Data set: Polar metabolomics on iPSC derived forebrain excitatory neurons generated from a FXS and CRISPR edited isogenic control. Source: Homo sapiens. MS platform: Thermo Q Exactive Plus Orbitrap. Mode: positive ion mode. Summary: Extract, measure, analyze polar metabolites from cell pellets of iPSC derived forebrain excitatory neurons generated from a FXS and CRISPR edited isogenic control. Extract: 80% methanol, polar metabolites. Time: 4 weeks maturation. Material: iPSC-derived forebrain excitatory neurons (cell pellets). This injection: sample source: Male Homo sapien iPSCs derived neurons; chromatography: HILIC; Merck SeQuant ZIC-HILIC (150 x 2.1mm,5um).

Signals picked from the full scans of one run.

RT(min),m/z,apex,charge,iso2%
5.02,150.077,1.8e5,-,-
5.02,518.214,1.1e5,-,-
5.02,552.164,9.2e4,-,-
5.02,762.597,8.2e4,-,-
5.02,245.060,7.2e4,-,-
5.02,240.142,7.2e4,-,-
5.02,244.063,7.0e4,-,-
5.02,131.082,6.6e4,-,-
5.04,222.116,3.2e5,-,-
5.04,325.191,1.2e5,-,-
5.04,92.058,9.5e4,-,-
5.04,391.094,9.4e4,-,-
5.04,534.190,7.9e4,-,-
5.07,284.206,3.5e5,-,-
5.07,760.584,2.9e5,-,-
5.07,732.553,1.9e5,-,-
5.07,214.099,1.7e5,-,-
5.07,228.232,1.2e5,-,-
5.07,333.148,1.1e5,-,-
5.07,400.244,9.8e4,-,-
5.07,132.081,9.2e4,-,-
5.07,353.207,6.3e4,-,-
5.09,105.070,3.1e5,-,-
5.09,241.154,1.7e5,-,-
5.09,182.081,1.6e5,-,-
5.09,548.296,1.3e5,-,-
5.09,158.081,1.1e5,-,-
5.09,123.067,8.2e4,-,-
5.09,150.128,5.5e4,-,-
5.11,268.133,3.3e5,-,-
5.11,109.076,2.3e5,-,-
5.11,136.076,2.0e5,-,-
5.11,192.102,1.9e5,-,-
5.11,122.097,1.7e5,-,-
5.11,220.133,1.6e5,-,-
5.11,154.053,1.3e5,-,-
5.11,230.046,1.1e5,-,-
5.11,204.102,1.0e5,-,-
5.11,182.092,9.6e4,-,-
5.11,181.108,9.1e4,-,-
